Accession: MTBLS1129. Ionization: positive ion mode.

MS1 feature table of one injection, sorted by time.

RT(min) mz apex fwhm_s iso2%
6.47 715.894 6.5e3 4 -
6.47 524.022 5.6e4 2 -
6.47 997.581 4.8e4 2 15
6.47 625.453 2.3e4 2 -
6.47 524.157 2.2e4 2 -
6.47 184.073 1.8e4 4 -
6.47 917.600 1.2e4 4 -
6.47 500.808 1.2e4 3 -
6.47 526.887 9.8e3 2 -
6.47 528.362 8.3e3 8 -
6.47 801.995 7.5e3 2 -
6.47 271.650 6.0e3 4 -
6.47 770.956 5.8e3 3 -
6.48 606.307 5.5e4 5 5
6.48 420.286 3.6e4 3 -
6.48 491.311 3.0e4 3 -
6.48 364.259 1.9e4 3 -
6.48 736.913 1.5e4 3 -
6.48 508.285 1.3e4 3 -
6.48 510.286 1.0e4 2 -
6.48 533.844 9.7e3 3 -
6.48 282.652 7.7e3 4 -
6.48 802.003 7.4e3 2 -
6.48 507.284 6.9e3 4 -
6.48 590.332 6.7e3 5 -
6.48 509.289 6.2e3 3 -
6.48 913.531 5.4e4 3 16
6.48 439.796 4.7e4 3 -
6.48 485.265 3.9e4 6 -
6.48 284.295 3.4e4 3 -
6.48 456.218 3.2e4 4 -
6.48 417.236 2.7e4 4 -
6.48 717.941 2.4e4 2 -
6.48 364.263 2.0e4 4 -
6.48 875.584 2.0e4 2 17
6.48 482.584 1.2e4 2 -
6.48 395.257 9.7e3 3 -
6.48 870.491 9.0e3 3 -
6.48 477.779 8.9e3 3 -
6.48 449.782 8.8e3 2 -
6.48 460.500 8.5e3 3 -
6.48 897.556 7.6e3 2 36
6.48 728.931 7.0e3 3 -
6.48 240.099 6.2e3 4 -
6.49 474.230 2.0e4 4 -
6.49 479.296 1.8e4 2 -
6.49 230.638 1.4e4 4 -
6.49 251.152 1.2e4 3 -
6.49 476.747 1.1e4 4 -
6.49 494.219 1.1e4 3 40
6.49 247.630 9.2e3 4 -
6.49 451.213 9.1e3 4 -
6.49 694.887 7.4e3 2 -
6.49 468.256 6.2e3 2 -
6.49 260.658 3.5e4 4 -
6.49 506.277 1.2e4 4 -
6.50 539.241 8.0e3 3 -
6.50 530.324 1.7e4 3 -
6.50 497.254 1.1e4 2 -
6.50 625.391 6.9e3 32 -
6.51 321.212 1.9e4 2 -
6.51 198.942 1.4e4 1 -
6.51 101.949 1.0e4 1 -
6.51 280.097 8.3e3 2 -
6.52 548.371 2.3e4 3 -
6.52 468.309 1.5e4 5 -
6.52 570.352 1.0e4 3 -
6.52 533.389 8.3e3 7 -
6.52 997.559 8.3e3 2 -
6.52 327.290 6.0e3 4 -
6.53 594.353 6.1e4 2 6
6.53 480.705 2.3e4 3 -
6.53 305.663 1.9e4 3 -
6.53 300.992 7.9e3 4 -
6.53 480.817 7.4e3 2 -
6.53 298.346 5.6e3 4 -
6.53 301.611 5.6e3 4 -
6.53 518.257 6.4e4 3 -
6.53 457.205 1.2e4 3 -
6.53 363.320 6.1e3 3 -
6.53 491.299 5.6e3 2 -
6.54 536.228 6.8e3 4 -
6.54 278.604 6.2e3 2 -
6.54 510.355 5.2e4 6 -
6.54 353.352 1.6e4 3 -
6.54 414.357 1.2e4 4 -
6.55 406.274 1.8e4 4 -
6.55 399.176 8.9e3 3 -
6.55 274.656 7.9e3 6 -
6.55 383.406 6.4e3 2 -
6.56 489.282 3.6e4 3 -
6.56 361.234 1.6e4 31 -
6.56 322.631 1.3e4 10 -
6.56 281.659 8.8e3 3 -
6.56 314.643 6.1e3 6 -
6.56 289.658 1.0e4 6 -
6.56 411.094 9.7e3 3 22
6.57 342.336 5.1e4 3 -
6.57 283.261 7.0e3 3 -
6.58 112.978 6.3e3 31 -
6.60 524.297 4.3e4 5 -
6.60 252.640 1.0e4 5 -
6.60 512.307 9.3e3 3 -
6.61 562.244 7.0e3 10 -
6.62 440.408 8.2e3 3 -
6.62 533.386 8.1e3 6 -
6.62 310.309 7.3e3 4 -
6.62 504.286 6.6e3 1 -
6.62 414.357 4.6e4 3 5
6.62 358.369 4.6e4 3 -
6.62 464.703 3.6e4 3 -
6.62 483.287 2.3e4 3 -
6.62 292.300 2.0e4 4 -
6.62 464.815 1.8e4 3 -
6.62 565.254 8.3e3 4 -
6.62 501.232 7.6e3 3 -
6.62 520.236 7.2e3 4 51
6.62 446.300 6.1e3 4 -
6.62 244.149 5.7e3 3 -
6.63 482.235 1.4e4 4 -
6.63 443.247 1.3e4 4 -
6.63 270.609 1.1e4 4 -
6.63 441.205 8.9e3 5 -
6.63 546.338 6.8e3 2 -
6.63 505.319 6.7e3 3 -
6.63 273.667 4.1e4 3 -
6.64 525.310 1.7e4 3 -
6.64 528.338 9.2e3 3 -
6.64 548.608 2.5e4 2 -
6.64 632.322 1.1e4 3 -
6.64 586.327 1.0e4 3 -
6.64 285.674 8.1e3 3 -
6.64 485.279 6.8e3 2 -
6.64 655.327 6.6e3 3 -
6.65 450.296 2.1e4 3 -
6.65 253.633 2.0e4 2 -
6.65 463.213 9.3e3 3 -
6.65 468.531 7.5e3 2 -
6.65 489.361 5.7e3 35 -
6.66 490.290 2.1e4 3 -
6.66 309.279 1.8e4 3 -
6.67 532.335 4.3e4 2 -
6.67 736.486 7.2e3 4 -
6.68 274.656 4.5e4 3 -
6.68 510.585 1.2e4 2 -
6.68 594.307 9.2e3 3 -
6.68 142.977 1.7e4 30 -
6.68 283.664 6.5e3 3 -
6.70 692.458 7.3e3 3 -
6.70 349.294 1.6e4 3 -
6.70 252.643 6.2e3 3 -
6.71 305.269 3.9e4 3 7
6.71 371.274 3.3e4 3 3
6.71 350.326 2.5e4 3 -
6.71 151.096 8.7e3 3 -
6.71 343.222 6.5e3 3 -
6.72 270.609 7.3e3 5 -
6.72 478.391 6.5e3 2 -
6.72 464.531 6.6e4 4 -
6.72 459.219 6.3e4 4 -
6.72 502.261 4.3e4 4 8
6.72 464.703 1.9e4 3 -
6.72 483.285 1.1e4 3 -
6.72 243.644 9.4e3 5 -
6.72 520.233 6.1e3 5 49
6.73 228.233 1.3e4 3 -
6.73 245.635 1.1e4 5 -
6.73 474.293 9.9e3 4 -
6.73 648.430 6.5e3 3 -
6.74 506.358 1.6e4 3 -
6.74 426.357 1.2e4 4 -
6.76 394.367 6.0e3 2 -
6.76 125.084 5.7e3 17 -
6.77 590.425 6.6e3 4 -
6.78 494.322 1.2e4 5 -
6.78 110.009 1.1e4 29 -
6.79 167.013 7.0e3 30 -
6.79 512.308 1.2e4 3 -
6.79 677.339 7.5e3 3 -
6.79 184.003 6.8e3 19 -
6.80 536.370 1.8e4 4 -
6.80 534.391 1.5e4 3 -
6.80 143.996 9.8e3 30 -
6.80 485.234 9.3e3 3 -
6.80 264.644 8.7e3 3 -
6.80 372.284 7.6e3 3 -
6.80 546.400 6.2e3 5 -
6.80 394.271 3.0e4 3 5
6.80 537.348 9.1e3 3 -
6.80 478.328 5.6e3 8 -
6.81 532.382 3.5e4 19 -
6.81 255.945 5.7e3 30 -
6.84 360.362 9.9e3 3 -
6.85 447.219 9.0e3 3 -
6.85 428.584 5.3e4 3 -
6.85 474.296 2.5e4 3 -
6.85 245.635 1.9e4 3 -
6.85 428.746 1.1e4 2 -
6.85 452.530 9.7e3 2 -
6.85 313.273 7.7e3 8 -
